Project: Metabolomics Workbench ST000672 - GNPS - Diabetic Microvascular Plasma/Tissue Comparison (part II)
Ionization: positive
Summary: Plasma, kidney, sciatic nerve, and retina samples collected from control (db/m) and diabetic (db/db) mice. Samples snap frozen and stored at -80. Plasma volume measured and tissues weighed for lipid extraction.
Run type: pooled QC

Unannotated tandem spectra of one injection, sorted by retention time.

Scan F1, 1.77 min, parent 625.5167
104.1082 44
184.0727 24
343.1945 17
344.1957 38
345.1958 24
522.3553 9
523.3558 54
524.3583 100
565.3951 17
572.4218 11
572.4529 16
590.4384 12
608.4578 22
625.5126 95

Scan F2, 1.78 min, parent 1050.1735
104.1062 1
504.3428 1
522.3552 1
523.3572 1
528.3541 1
536.3640 1
544.3307 1
788.9906 2
789.4920 1
789.9898 1
803.0212 1
1044.6815 1
1046.7661 1
1050.1676 100

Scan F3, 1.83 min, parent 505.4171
104.1102 5
146.9828 3
319.1832 5
401.2377 6
445.2693 19
445.4090 6
446.2759 100
459.4258 3
461.3640 3
469.3864 8
469.4041 10
487.3122 3
487.4119 13
505.4236 85

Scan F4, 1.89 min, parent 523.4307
86.0975 4
104.1076 21
105.1107 6
124.9994 7
184.0732 100
185.0759 29
258.1100 3
340.2927 6
446.2763 3
505.3493 56
505.4266 2
521.6949 4

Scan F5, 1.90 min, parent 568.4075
104.1078 2
184.0734 14
492.3458 7
510.3553 100
568.4094 13

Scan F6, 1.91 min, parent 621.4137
104.1102 2
184.0732 12
322.2057 1
341.1828 4
415.3180 1
504.3448 4
505.2711 2
522.3556 54
560.2991 2
561.3112 6
561.3735 5
562.2845 2
621.4138 100

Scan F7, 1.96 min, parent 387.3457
81.0749 27
153.0618 18
173.1304 56
215.1372 49
263.2271 42
281.2428 47
281.2566 19
327.0781 89
327.1006 24
327.2191 27
328.1842 51
328.2008 20
369.2920 29
369.3408 100

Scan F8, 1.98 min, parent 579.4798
59.0629 10
184.0752 3
355.2194 3
401.3327 2
419.3529 2
480.3498 3
519.3223 3
521.3048 2
521.3419 6
543.4719 5
561.3895 8
561.4841 23
562.4333 3
579.4759 100

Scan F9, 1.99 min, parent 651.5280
59.0628 10
184.0715 2
325.2198 1
349.2084 1
370.2120 1
591.2983 1
593.4824 1
651.5291 100

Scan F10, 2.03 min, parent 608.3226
104.1084 4
162.9475 2
279.2319 4
433.1975 3
445.2031 4
489.2247 3
492.2735 8
537.4283 3
548.3017 10
550.3685 2
555.4427 7
573.4487 16
591.4603 15
608.3237 100

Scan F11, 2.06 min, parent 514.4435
331.3171 13
345.3086 11
433.4011 60
433.4224 13
437.4042 17
443.3883 61
451.4147 50
454.1852 15
455.3079 100
461.3982 77
479.4119 51
496.3365 10
497.4214 95
514.4437 43

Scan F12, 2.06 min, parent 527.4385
59.0635 13
184.0743 13
185.0762 3
186.0780 7
467.2774 3
468.2903 8
483.2308 3
492.3969 2
507.3687 2
509.3561 3
509.4214 2
510.4139 6
510.4340 4
527.4365 100

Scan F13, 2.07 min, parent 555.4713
59.0636 16
184.0734 16
242.1840 5
280.2330 5
297.2406 5
412.2778 11
479.3398 11
496.3150 5
496.3410 11
497.2811 20
497.3429 100
520.4330 7
520.4473 7
538.4210 26

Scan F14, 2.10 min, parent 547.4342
146.9826 19
341.3022 8
342.3102 27
397.3079 5
415.3182 5
433.3287 12
443.3134 4
487.2757 16
487.3135 9
488.2832 100
493.4044 5
529.4279 21
545.6146 4
547.4315 93

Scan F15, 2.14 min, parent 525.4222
86.0971 3
124.9993 5
184.0732 100
185.0759 28
507.3617 12

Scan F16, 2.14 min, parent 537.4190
104.1084 16
125.0021 13
184.0733 100
185.0808 18
279.2364 28
287.1585 32
297.2396 23
384.3161 21
501.3882 18
502.3938 45
519.3627 64
519.4036 22
519.4419 14
520.4080 100

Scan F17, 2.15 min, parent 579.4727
184.0726 12
281.1423 9
301.2091 32
421.2706 9
433.3926 15
519.2366 15
519.2900 11
521.3397 22
543.4795 13
544.4177 8
549.3862 10
561.3950 14
561.4439 13
561.4844 100

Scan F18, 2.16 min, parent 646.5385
184.0726 28
461.2890 15
546.3505 28
548.3690 17
586.2789 20
586.3868 100
586.4754 13
587.3156 24
588.3994 28
611.4401 31
611.4858 14
628.3234 13
629.4631 24
646.5351 48

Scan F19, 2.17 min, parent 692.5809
100.1140 8
184.0755 7
413.2696 15
414.2685 9
546.3498 13
547.3655 7
564.3887 7
572.4044 8
574.4269 12
632.3105 9
632.4252 100
634.4332 13
656.4311 14
692.5800 81

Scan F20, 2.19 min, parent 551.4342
295.1938 100
313.2025 3
506.3612 2
533.4470 4
551.4326 83

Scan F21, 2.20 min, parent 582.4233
184.0727 35
506.3608 5
524.3703 100
582.4227 13

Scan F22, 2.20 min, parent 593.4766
279.2307 4
295.1952 2
389.3454 2
391.3619 1
403.3555 3
522.4376 2
533.3528 4
540.4552 3
552.4405 2
557.4526 10
558.4587 14
575.4683 18
576.4702 8
593.4730 100

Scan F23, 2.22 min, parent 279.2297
67.0560 10
81.0715 8
95.0854 6
98.9759 99
121.0274 5
149.0224 100
158.9963 55
159.0328 62
173.0507 11
201.0460 56
205.0885 10
219.0533 18
219.0932 19
279.2310 63

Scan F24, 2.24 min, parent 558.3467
104.1071 11
207.1742 20
225.1832 42
261.2083 32
263.2313 19
281.2476 12
302.2173 23
469.4052 21
487.4142 22
499.2628 20
499.2852 69
505.4243 100
523.4326 65
541.4489 99

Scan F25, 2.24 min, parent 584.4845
184.0726 18
185.0774 9
186.0791 7
251.2021 10
277.2175 9
279.2299 7
485.4381 7
497.3382 8
525.3771 15
526.3786 100
531.4351 8
549.4482 33
567.4631 45
584.4832 34

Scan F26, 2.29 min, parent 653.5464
59.0635 12
184.0741 1
653.5452 100

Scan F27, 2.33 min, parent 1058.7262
487.2818 1
506.3595 1
524.3704 8
525.3809 1
538.3900 1
546.3535 5
562.3230 1
797.0282 1
1047.7280 27
1048.7369 5
1055.3413 1
1058.7190 100

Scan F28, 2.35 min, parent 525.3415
86.0979 6
104.1079 26
105.1109 9
125.0001 11
166.0629 4
184.0734 100
185.0764 43
258.1104 4
341.3061 3
342.3094 11
448.2913 5
507.3645 90
523.7016 9

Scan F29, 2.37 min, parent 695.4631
104.1068 10
203.0058 4
262.0798 5
413.2606 3
546.3622 3
554.3355 100
554.8377 30
562.3199 9
580.5370 9
605.1899 10
635.4515 8
661.2285 3
664.2596 6
695.4633 33

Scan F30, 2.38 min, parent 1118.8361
524.3710 100
546.3524 12
1118.8365 20

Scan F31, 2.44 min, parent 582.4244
104.1079 3
184.0732 12
506.3608 8
524.3708 100
582.4240 12

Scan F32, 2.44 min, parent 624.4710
104.1080 4
184.0730 11
185.0779 2
506.3628 8
507.3644 7
524.3706 100
525.3719 90
562.3156 6
589.4881 3
607.4470 2
607.4803 3
624.4756 10

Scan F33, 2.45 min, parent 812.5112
104.1074 5
184.0717 6
471.3044 3
506.3488 4
506.3772 5
524.3687 24
525.3712 3
530.3763 32
543.3427 2
550.8293 2
629.4265 2
657.2639 2
701.2891 2
812.5143 100

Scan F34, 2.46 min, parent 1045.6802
184.0704 4
506.3516 7
522.3529 10
524.3676 100
525.3722 18
546.3604 5
547.3528 8
548.3541 5
564.3242 3
805.0220 9
982.6004 8
984.5718 3
1043.5945 3
1043.6268 5

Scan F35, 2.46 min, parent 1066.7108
104.1073 1
487.2729 1
524.3738 1
538.3812 1
546.3511 13
547.3595 3
548.3560 1
805.0253 3
805.5229 1
982.5734 1
1047.7400 1
1063.3022 1
1066.7039 100

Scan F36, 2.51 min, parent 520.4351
104.1066 5
184.0731 40
223.1696 5
239.1618 11
240.1654 5
251.1993 7
279.2299 8
369.2777 4
419.3193 3
459.2162 5
467.3850 19
485.4024 17
502.3275 13
503.4067 100

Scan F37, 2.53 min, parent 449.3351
59.0629 100
376.3182 7
389.2363 4
403.3582 21
413.3309 3
413.3447 11
431.3523 34

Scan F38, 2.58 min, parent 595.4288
279.2286 4
317.2067 2
319.1945 3
391.3593 3
405.3753 4
435.3439 2
524.4484 2
535.3626 2
542.4620 4
559.4734 8
560.4758 25
577.4863 19
578.4858 11
595.4314 100

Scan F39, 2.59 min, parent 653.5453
59.0633 11
653.5446 100

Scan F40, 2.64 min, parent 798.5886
113.1339 3
149.0221 26
167.0339 6
261.1477 3
279.1611 9
391.2842 100
408.3093 2
798.5872 12

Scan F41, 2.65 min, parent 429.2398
295.1897 4
295.2042 8
309.2113 56
310.2128 1
369.2313 13
429.2414 100

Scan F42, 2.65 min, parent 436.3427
57.0746 2
113.1298 3
149.0225 58
167.0355 12
261.1518 2
279.1546 7
354.2591 4
391.2598 2
391.2866 58
401.3412 5
418.3316 2
419.2596 5
419.3715 2
436.3427 100

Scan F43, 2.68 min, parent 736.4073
100.1121 7
140.0676 7
184.0722 3
329.0063 5
391.2707 1
391.2903 3
408.3117 1
619.4636 2
635.4499 3
674.3856 2
674.4063 2
678.4639 1
701.5759 1
736.4073 100

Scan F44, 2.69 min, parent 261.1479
98.9748 100
99.9802 17
140.0011 18
141.0025 26
141.0394 13
158.9906 29
159.0299 14
159.0382 7
159.0440 11
160.0091 13
160.0369 29
191.0844 12
201.0371 15
201.0608 26

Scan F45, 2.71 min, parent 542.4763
199.1689 47
217.1832 33
281.2492 15
461.4399 18
471.4146 48
479.4462 22
489.4068 13
489.4344 44
507.3288 23
507.4374 45
524.4647 12
525.3281 17
525.4421 56
542.4778 100

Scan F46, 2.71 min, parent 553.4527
59.0629 48
186.0768 4
303.2571 5
490.1001 26
493.2523 20
499.4753 7
517.4773 14
518.4554 7
535.4648 48
535.4860 35
536.4398 52
553.4515 100

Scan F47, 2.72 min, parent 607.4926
59.0640 8
184.0732 4
217.1113 4
487.3004 11
508.3672 4
524.3563 5
547.3577 10
571.4403 5
572.4307 6
572.4789 11
589.3851 7
589.4756 17
590.4976 9
607.4974 100

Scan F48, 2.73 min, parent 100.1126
53.0428 4
55.0572 100
83.0876 70
100.1147 85

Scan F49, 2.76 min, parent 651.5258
59.0639 9
184.0752 7
261.1132 5
334.1683 3
351.1644 4
352.1778 4
353.1800 3
370.1954 14
371.1922 18
563.3764 3
593.4697 3
593.4822 7
633.5027 3
651.5310 100

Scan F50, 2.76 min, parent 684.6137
88.0780 4
88.1125 28
281.2403 3
292.2114 2
294.1983 2
317.2684 2
391.2751 1
564.3311 1
621.4763 4
624.3246 5
624.3830 2
648.4155 4
649.4674 1
684.6091 100

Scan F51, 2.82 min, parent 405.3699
95.0832 7
123.1185 4
149.0219 7
151.1484 4
241.0181 5
241.0416 5
293.2509 7
322.2111 34
345.0248 8
345.0706 6
369.3180 9
387.3391 6
388.1813 6
405.3685 100

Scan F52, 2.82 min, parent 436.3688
71.0890 4
88.1122 2
113.1308 5
137.0603 6
149.0224 98
167.0335 18
177.0906 2
261.1516 9
279.1595 19
335.2240 6
391.2843 100
401.3451 11
419.3318 8
419.3554 5

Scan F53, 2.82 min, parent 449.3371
59.0632 42
102.1312 1
337.2299 2
376.3227 2
413.3326 2
432.3351 1
449.3416 100

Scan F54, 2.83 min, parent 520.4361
163.1512 7
184.0719 24
223.1688 17
239.1612 7
240.1690 5
279.2329 18
355.2703 4
369.2703 5
387.2961 5
391.2831 8
467.3893 27
485.4023 21
502.3293 6
503.4070 100

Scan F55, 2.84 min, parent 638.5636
59.0638 22
88.1099 10
277.2166 16
295.2256 16
305.2510 21
357.2192 8
575.4804 23
578.3281 23
585.4779 26
593.4863 10
603.5013 37
621.3072 12
621.5037 39
638.5616 100

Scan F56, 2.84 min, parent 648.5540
100.1129 100
184.0739 53
258.2393 23
350.1586 32
525.3308 42
531.4338 38
588.3118 69
588.3461 35
595.4712 35
613.4764 54
616.4473 31
630.3631 21
631.4310 31
631.4879 45

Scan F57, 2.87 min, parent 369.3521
57.0743 9
59.0629 9
83.0827 7
88.1144 30
95.0875 18
189.1599 8
324.3296 14
352.2418 23
369.3543 100

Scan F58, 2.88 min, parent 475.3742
88.1086 4
251.0448 2
295.1983 3
307.1009 1
307.1170 2
355.2083 3
363.1586 3
363.1750 8
376.2668 3
415.2705 4
419.2388 12
439.3394 2
457.3294 5
475.3730 100

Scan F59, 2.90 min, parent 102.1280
58.0697 2
60.0478 48
60.0844 29
74.0981 1
102.1297 100

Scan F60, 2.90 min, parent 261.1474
54.9918 24
82.9998 8
98.9776 100
99.9803 75
117.0251 10
140.0040 35
141.0088 38
141.0388 40
158.9967 36
159.0341 65
160.0359 42
200.0666 9
201.0200 17
201.0961 17

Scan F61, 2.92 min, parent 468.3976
89.0617 8
133.0839 8
151.1079 6
279.2316 8
283.1766 39
307.2612 7
405.3730 47
415.3556 71
425.3042 11
433.3684 100
450.3388 6
451.3513 6
451.3780 33
468.3997 81

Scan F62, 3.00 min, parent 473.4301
88.0769 3
88.1130 54
278.2184 2
413.2692 100
420.3902 13
455.2567 2
455.3434 6
473.4286 42

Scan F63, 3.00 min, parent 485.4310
83.0869 4
100.1135 50
100.8783 2
307.2438 1
323.2299 10
324.2279 14
365.2523 4
425.2452 3
425.2685 3
425.3021 4
425.3475 5
467.3488 2
467.3731 2
485.4286 100

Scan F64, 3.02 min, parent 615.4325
246.2313 10
263.2345 19
264.2386 17
281.2484 62
282.2513 63
299.2544 23
300.2628 15
317.2675 48
318.2715 38
562.4783 14
562.5022 35
580.5020 100
597.4105 8
598.5164 85

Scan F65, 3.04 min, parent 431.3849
95.0896 10
163.1516 5
165.0894 18
191.1387 6
201.1604 4
215.1910 6
228.1990 5
251.0861 5
289.2175 10
312.3050 13
386.3330 4
413.3338 12
413.3488 4
431.3829 100

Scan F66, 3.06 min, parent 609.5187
59.0639 11
184.0703 3
279.2245 3
323.2220 4
489.2704 5
489.3190 5
549.3309 4
574.4534 5
574.4970 18
591.3327 3
591.4769 3
592.4109 3
592.5178 5
609.5109 100

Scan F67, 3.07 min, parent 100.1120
53.0436 4
55.0572 100
83.0878 73
100.1143 79

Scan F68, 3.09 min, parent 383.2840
322.1989 2
323.2263 100
324.2331 3
341.2338 2

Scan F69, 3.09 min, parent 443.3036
309.2101 20
323.2248 100
341.2315 2
383.2480 16
383.2810 4

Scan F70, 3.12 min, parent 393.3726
57.0707 4
71.0886 6
113.1351 4
149.0231 97
150.0267 100
151.0287 58
167.0343 14
168.0381 10
169.0423 10
280.1624 5
281.1633 11
352.3113 13
375.3627 4
376.2599 26

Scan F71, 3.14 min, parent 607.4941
323.2240 100
341.2458 4
403.3233 3
478.3290 2
487.2235 3
572.4649 2
572.4814 2
607.4947 79

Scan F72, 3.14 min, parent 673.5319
329.2426 100
367.2816 19
389.2614 5
613.4177 6
613.5031 13
615.4158 2
632.4218 2
637.4272 3
673.5306 89

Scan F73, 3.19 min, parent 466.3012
179.0139 7
312.3244 11
324.2320 18
343.1910 7
403.3569 25
405.2238 17
406.2324 100
425.1277 15
431.2603 88
431.3520 34
448.3148 9
449.2628 10
449.3101 8
449.3681 19

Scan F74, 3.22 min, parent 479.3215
59.0635 11
88.1130 100
89.1167 24
323.2301 3
413.2726 3
419.2296 4
421.3625 3
443.3393 3
479.3245 55

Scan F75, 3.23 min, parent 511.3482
59.0632 19
104.1075 2
184.0723 4
389.2486 2
409.2191 2
424.2602 2
429.2449 13
443.2916 2
451.2944 2
451.3154 3
476.4126 3
493.3515 3
493.3882 2
511.3526 100

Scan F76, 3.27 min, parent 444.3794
59.0631 37
100.1120 1
315.1640 1
315.1831 5
323.2229 3
324.2282 9
345.3488 1
363.3613 3
381.3730 5
384.2467 2
409.3636 2
409.3818 1
427.3045 7
444.3799 100

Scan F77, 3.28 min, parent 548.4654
137.1342 3
163.1122 3
181.1256 3
215.1761 4
233.1937 5
251.2003 30
279.2312 34
313.2377 3
419.3172 4
489.2708 6
495.4175 7
513.4293 9
531.4415 76
548.4601 100

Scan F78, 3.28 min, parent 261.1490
98.9749 100
99.9766 43
109.0607 5
140.0014 21
140.0158 6
141.0022 13
141.0372 15
158.9965 16
159.0326 19
159.9712 9
160.0054 13
160.0369 14
201.0597 28
233.1270 8

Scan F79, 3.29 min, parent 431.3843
83.0929 4
88.1141 3
95.0872 3
102.1282 5
173.1312 2
181.1596 5
209.1723 2
227.1596 10
228.1936 4
244.1964 6
371.2229 9
414.3502 7
429.8693 7
431.3846 100

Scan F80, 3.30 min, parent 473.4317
88.0717 3
88.1126 45
301.1346 2
301.1466 3
353.2333 9
413.2676 100
415.2770 8
420.3781 6

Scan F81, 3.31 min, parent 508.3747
88.0591 2
88.0807 2
88.1134 68
104.1084 3
117.0997 1
118.1243 7
473.3850 3
491.4043 3
508.3715 100

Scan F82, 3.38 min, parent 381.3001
102.1298 6
154.9292 2
172.9422 14
172.9512 12
237.1301 3
260.9208 2
260.9576 9
321.0807 5
345.3478 7
364.3077 4
381.3003 100

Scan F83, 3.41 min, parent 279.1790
54.9874 3
88.1135 7
95.0892 2
98.9761 100
149.0222 45
158.9966 48
159.0337 46
173.0513 4
201.0452 26
205.0838 4
219.0155 4
219.0550 16
219.0910 10

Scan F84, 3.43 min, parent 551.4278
279.2300 3
417.3464 2
491.2943 3
491.3430 4
497.4360 6
498.4391 2
515.4281 2
515.4462 5
515.4673 2
516.4464 2
533.4578 16
534.4569 17
549.6752 3
551.4288 100

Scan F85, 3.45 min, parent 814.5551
184.0729 13
423.4273 1
424.4306 1
631.4746 2
646.4077 6
754.3597 1
778.5388 21
796.5390 44
797.4772 6
797.5095 3
811.9866 2
814.5558 100

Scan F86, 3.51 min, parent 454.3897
219.2096 3
221.2272 6
233.2266 3
279.2320 8
297.2420 2
301.1410 5
383.3341 3
401.3412 20
413.2654 100
419.3527 25
437.3602 16
454.3906 13

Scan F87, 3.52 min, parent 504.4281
59.0627 4
114.0916 5
149.0217 5
164.0835 3
165.0918 8
324.2289 4
391.2873 5
407.3496 2
428.3640 100
446.3745 46
486.3921 4
504.4254 61

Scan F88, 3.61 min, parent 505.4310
59.0617 20
59.0731 6
115.0905 4
115.1215 4
149.0235 6
165.0884 6
392.3076 5
428.3609 8
428.3836 5
429.3684 100
445.2011 7
446.3842 9
447.3785 36
487.4174 5

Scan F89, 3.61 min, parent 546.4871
100.1130 54
104.1111 11
426.2625 8
429.3569 15
459.2838 6
486.3259 12
487.2824 82
511.4117 9
528.4343 12
528.4717 24
528.5106 9
529.4168 20
529.4286 15
546.4796 100

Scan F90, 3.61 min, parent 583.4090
145.0963 5
161.1304 4
173.1274 4
219.1384 4
297.1301 10
385.2625 4
463.3431 16
491.3444 7
529.4904 5
547.4795 5
547.5153 7
565.4150 22
565.5244 4
583.4117 100

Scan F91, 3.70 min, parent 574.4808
277.2158 15
279.2320 11
295.2216 3
296.2245 3
373.3054 2
379.3278 3
383.3246 2
487.3822 4
521.4366 6
539.4437 14
557.4543 100
574.4730 97
